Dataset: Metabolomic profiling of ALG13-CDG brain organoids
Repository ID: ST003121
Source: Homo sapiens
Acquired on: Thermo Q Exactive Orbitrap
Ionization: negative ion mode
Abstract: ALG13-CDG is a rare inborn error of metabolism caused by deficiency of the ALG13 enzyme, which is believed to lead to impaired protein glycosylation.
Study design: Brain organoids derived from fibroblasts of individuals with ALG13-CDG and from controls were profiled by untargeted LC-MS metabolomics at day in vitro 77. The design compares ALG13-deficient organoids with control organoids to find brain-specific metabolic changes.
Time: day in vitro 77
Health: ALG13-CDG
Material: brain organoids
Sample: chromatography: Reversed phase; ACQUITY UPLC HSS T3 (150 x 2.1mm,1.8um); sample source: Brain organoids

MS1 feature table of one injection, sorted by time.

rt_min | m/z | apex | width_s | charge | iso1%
23.20 | 128.108 | 1.0e7 | 3 | - | -
23.20 | 238.145 | 3.1e6 | 20 | 1 | 16
23.20 | 209.106 | 9.0e5 | 15 | - | -
23.21 | 353.280 | 9.1e6 | 21 | 1 | 22
23.21 | 220.134 | 5.5e5 | 16 | - | -
23.23 | 439.281 | 5.1e6 | 9 | 1 | 25
23.23 | 298.166 | 1.5e6 | 18 | - | -
23.24 | 464.105 | 6.4e5 | 33 | 1 | 28
23.24 | 465.297 | 6.4e5 | 12 | - | -
23.24 | 486.101 | 6.3e5 | 9 | - | -
23.25 | 201.113 | 2.5e6 | 13 | 1 | 10
23.25 | 469.292 | 1.6e6 | 14 | 1 | 28
23.25 | 461.263 | 6.1e5 | 11 | - | -
23.26 | 130.944 | 1.8e7 | 7 | - | -
23.26 | 116.929 | 1.3e7 | 95 | - | -
23.26 | 226.139 | 4.1e6 | 10 | - | -
23.26 | 228.151 | 3.9e6 | 13 | - | -
23.26 | 566.455 | 2.4e6 | 10 | 1 | 38
23.26 | 227.142 | 2.3e6 | 13 | - | -
23.26 | 328.249 | 1.2e6 | 16 | - | -
23.26 | 354.064 | 9.1e5 | 10 | - | -
23.26 | 226.109 | 8.5e5 | 6 | 2 | 34
23.26 | 386.254 | 7.1e5 | 14 | - | -
23.27 | 322.132 | 1.2e6 | 13 | - | -
23.27 | 439.318 | 9.3e5 | 14 | 1 | 23
23.27 | 388.270 | 5.8e5 | 15 | - | -
23.28 | 262.121 | 5.4e5 | 13 | - | -
23.29 | 436.219 | 4.0e6 | 15 | 1 | 19
23.29 | 255.143 | 3.0e6 | 13 | - | -
23.29 | 385.270 | 2.6e6 | 14 | - | -
23.29 | 475.279 | 2.1e6 | 12 | 1 | 27
23.29 | 580.434 | 1.0e6 | 10 | 1 | 40
23.29 | 390.150 | 7.9e5 | 14 | - | -
23.29 | 248.166 | 5.7e5 | 22 | - | -
23.29 | 326.069 | 5.6e5 | 13 | - | -
23.30 | 308.147 | 8.2e6 | 14 | 1 | 15
23.30 | 497.324 | 5.4e5 | 17 | - | -
23.30 | 507.345 | 6.0e5 | 14 | - | -
23.31 | 270.244 | 6.4e6 | 16 | 1 | 18
23.31 | 270.134 | 2.3e6 | 13 | 1 | 13
23.31 | 386.273 | 6.4e5 | 14 | - | -
23.32 | 282.134 | 8.4e5 | 11 | - | -
23.32 | 244.119 | 5.6e5 | 21 | - | -
23.33 | 226.137 | 1.5e6 | 12 | - | -
23.34 | 525.355 | 2.2e6 | 13 | 1 | 31
23.35 | 481.292 | 2.3e6 | 11 | 1 | 25
23.35 | 300.145 | 5.8e5 | 55 | - | -
23.37 | 256.119 | 7.4e5 | 14 | - | -
23.37 | 224.093 | 5.1e5 | 11 | - | -
23.38 | 313.213 | 1.9e6 | 15 | - | -
23.38 | 527.407 | 7.6e5 | 10 | 1 | 25
23.39 | 438.286 | 6.0e5 | 10 | 1 | 30
23.40 | 226.140 | 3.1e6 | 15 | - | -
23.40 | 468.345 | 5.6e5 | 14 | - | -
23.41 | 271.155 | 2.1e6 | 16 | 1 | 17
23.41 | 192.140 | 9.6e5 | 45 | - | -
23.41 | 450.297 | 7.0e5 | 13 | 1 | 25
23.41 | 281.187 | 6.3e5 | 17 | - | -
23.42 | 226.140 | 2.1e6 | 3 | - | -
23.42 | 314.197 | 1.4e6 | 15 | 1 | 19
23.42 | 528.330 | 5.5e5 | 11 | - | -
23.43 | 210.114 | 7.1e5 | 64 | - | -
23.44 | 198.114 | 1.6e6 | 15 | 1 | 11
23.44 | 159.122 | 6.4e5 | 162 | - | -
23.46 | 228.160 | 6.8e6 | 39 | 1 | 12
23.48 | 223.145 | 5.5e6 | 17 | 1 | 13
23.48 | 212.137 | 2.6e6 | 6 | - | -
23.48 | 338.269 | 5.5e5 | 15 | - | -
23.51 | 282.207 | 4.4e6 | 16 | 1 | 17
23.51 | 509.360 | 7.2e5 | 20 | 1 | 30
23.51 | 380.299 | 5.9e5 | 12 | - | -
23.53 | 301.213 | 1.8e6 | 22 | - | -
23.54 | 379.296 | 2.2e6 | 14 | - | -
23.54 | 454.111 | 5.3e5 | 12 | - | -
23.56 | 252.160 | 1.2e6 | 55 | - | -
23.57 | 139.077 | 6.8e6 | 19 | 1 | 8
23.57 | 85.030 | 1.2e6 | 21 | - | -
23.57 | 355.259 | 9.6e5 | 17 | 1 | 24
23.57 | 241.192 | 8.8e5 | 18 | - | -
23.60 | 264.197 | 7.9e5 | 14 | - | -
23.60 | 221.130 | 5.8e5 | 13 | - | -
23.61 | 253.156 | 2.5e6 | 25 | 1 | 15
23.62 | 196.098 | 4.1e6 | 13 | 1 | 10
23.62 | 230.140 | 7.4e5 | 17 | - | -
23.63 | 127.113 | 8.9e5 | 14 | - | -
23.63 | 226.139 | 6.3e5 | 18 | - | -
23.65 | 342.228 | 3.0e6 | 20 | 1 | 20
23.66 | 141.092 | 7.0e6 | 19 | - | -
23.68 | 130.944 | 1.5e7 | 17 | - | -
23.68 | 283.239 | 1.5e6 | 16 | 1 | 20
23.68 | 510.392 | 8.1e5 | 16 | 1 | 37
23.69 | 314.161 | 1.1e6 | 54 | - | -
23.69 | 206.119 | 1.1e6 | 20 | 1 | 15
23.69 | 319.215 | 7.2e5 | 17 | - | -
23.69 | 329.208 | 7.1e5 | 14 | - | -
23.70 | 329.244 | 8.5e5 | 25 | - | -
23.72 | 343.259 | 9.3e6 | 24 | 1 | 20
23.72 | 295.202 | 1.2e6 | 16 | - | -
23.75 | 411.323 | 2.5e6 | 13 | 1 | 29
23.76 | 296.186 | 2.3e6 | 26 | 1 | 17
23.76 | 455.313 | 2.2e6 | 13 | 1 | 27
23.76 | 523.340 | 5.9e5 | 16 | 1 | 35
23.77 | 207.150 | 3.6e6 | 27 | 1 | 13
23.77 | 200.166 | 7.8e5 | 14 | - | -
23.78 | 264.137 | 7.3e5 | 14 | - | -
23.78 | 224.166 | 1.4e6 | 37 | 1 | 17
23.79 | 212.166 | 8.9e6 | 18 | 1 | 13
23.79 | 397.307 | 7.5e5 | 44 | - | -
23.79 | 316.212 | 5.4e5 | 40 | - | -
23.80 | 340.212 | 5.7e6 | 17 | 1 | 19
23.80 | 197.118 | 6.1e5 | 21 | - | -
23.81 | 214.145 | 3.7e6 | 31 | 1 | 12
23.86 | 270.134 | 8.0e6 | 12 | 1 | 13
23.86 | 281.223 | 5.3e5 | 25 | - | -
23.87 | 130.944 | 1.4e7 | 5 | - | -
23.88 | 199.134 | 8.1e5 | 27 | - | -
23.90 | 213.113 | 1.2e7 | 11 | 1 | 12
23.90 | 116.929 | 8.2e6 | 10 | - | -
23.90 | 158.119 | 6.8e6 | 180 | - | -
23.90 | 169.124 | 1.4e6 | 12 | 1 | 11
23.90 | 510.329 | 5.9e5 | 13 | - | -
23.91 | 180.103 | 6.5e5 | 20 | - | -
23.92 | 276.137 | 6.3e5 | 13 | - | -
23.93 | 467.313 | 1.3e6 | 9 | 1 | 29
23.93 | 541.423 | 6.9e5 | 7 | 1 | 29
23.93 | 229.144 | 5.4e5 | 26 | - | -
23.94 | 286.166 | 2.0e6 | 18 | 1 | 16
23.94 | 328.176 | 5.8e5 | 34 | - | -
23.94 | 302.261 | 5.4e5 | 13 | - | -
23.95 | 300.181 | 1.6e7 | 13 | 1 | 16
23.95 | 240.161 | 1.4e7 | 14 | 1 | 14
23.95 | 222.150 | 2.9e6 | 18 | - | -
23.95 | 123.082 | 1.4e6 | 14 | - | -
23.95 | 182.119 | 1.1e6 | 18 | - | -
23.96 | 215.129 | 3.5e6 | 12 | 1 | 11
23.96 | 370.259 | 9.9e5 | 15 | - | -
23.96 | 224.093 | 5.2e5 | 13 | - | -
23.97 | 242.132 | 5.1e5 | 9 | - | -
23.98 | 370.187 | 7.6e5 | 16 | - | -
24.00 | 282.171 | 2.7e6 | 32 | 1 | 16
24.01 | 357.239 | 6.4e5 | 22 | - | -
24.02 | 242.176 | 9.1e6 | 14 | 1 | 13
24.02 | 483.308 | 1.9e6 | 10 | 1 | 27
24.02 | 486.291 | 7.0e5 | 10 | - | -
24.03 | 243.137 | 5.7e5 | 14 | - | -
24.03 | 129.092 | 1.9e6 | 17 | - | -
24.03 | 144.103 | 1.2e6 | 31 | - | -
24.04 | 170.155 | 6.6e6 | 13 | 1 | 9
24.04 | 485.287 | 2.8e6 | 10 | - | -
24.05 | 342.064 | 1.9e6 | 13 | - | -
24.05 | 485.323 | 9.0e5 | 10 | 1 | 23
24.05 | 254.176 | 5.8e5 | 19 | - | -
24.06 | 324.142 | 2.6e6 | 13 | 1 | 17
24.06 | 272.150 | 7.4e5 | 22 | - | -
24.06 | 113.022 | 5.8e5 | 58 | - | -
24.07 | 253.192 | 3.5e6 | 12 | 1 | 15
24.07 | 283.104 | 1.4e6 | 116 | - | -
24.07 | 242.146 | 1.2e6 | 9 | - | -
24.07 | 244.144 | 1.2e6 | 14 | - | -
24.07 | 243.171 | 6.2e5 | 31 | - | -
24.08 | 452.214 | 2.0e6 | 13 | - | -
24.08 | 208.098 | 1.1e6 | 18 | - | -
24.08 | 242.134 | 9.5e5 | 13 | - | -
24.08 | 250.181 | 6.9e5 | 16 | - | -
24.09 | 337.285 | 1.1e6 | 51 | - | -
24.09 | 242.148 | 5.3e5 | 9 | - | -
24.10 | 525.428 | 5.3e5 | 8 | - | -
24.11 | 366.262 | 1.1e6 | 10 | - | -
24.12 | 208.134 | 3.4e6 | 13 | - | -
24.13 | 223.020 | 1.9e6 | 170 | - | -
24.14 | 274.202 | 3.8e6 | 11 | 1 | 16
24.14 | 294.171 | 3.1e6 | 11 | 1 | 16
24.14 | 251.132 | 1.3e6 | 12 | - | -
24.14 | 223.095 | 1.1e6 | 10 | - | -
24.14 | 526.166 | 1.1e6 | 9 | 1 | 34
24.14 | 494.334 | 8.3e5 | 10 | - | -
24.14 | 241.156 | 7.9e5 | 15 | - | -
24.15 | 223.145 | 2.6e6 | 11 | 1 | 11
24.15 | 255.072 | 8.5e5 | 52 | - | -
24.15 | 297.218 | 5.3e5 | 13 | - | -
24.15 | 311.197 | 5.1e5 | 13 | - | -
24.16 | 169.018 | 6.7e5 | 163 | - | -
24.18 | 328.212 | 1.9e6 | 13 | 1 | 19
24.18 | 270.088 | 1.6e6 | 52 | - | -
24.18 | 270.091 | 1.4e6 | 47 | - | -
24.18 | 270.207 | 1.1e6 | 10 | - | -
24.19 | 130.944 | 1.7e7 | 3 | - | -
24.19 | 330.228 | 1.7e6 | 10 | 1 | 19
24.19 | 223.083 | 5.1e5 | 52 | - | -
24.20 | 385.307 | 2.9e6 | 11 | 1 | 24
24.20 | 268.192 | 2.0e6 | 13 | 1 | 15
24.20 | 271.085 | 1.2e6 | 47 | - | -
24.20 | 358.223 | 7.3e5 | 17 | - | -
24.21 | 269.088 | 1.6e7 | 55 | - | -
24.21 | 73.030 | 1.1e7 | 3 | - | -
24.21 | 281.187 | 5.8e5 | 17 | - | -
24.22 | 298.202 | 6.2e6 | 9 | 1 | 17
24.22 | 209.067 | 2.9e6 | 47 | - | -
24.25 | 226.136 | 2.4e6 | 10 | - | -
24.25 | 302.197 | 2.2e6 | 9 | 1 | 17
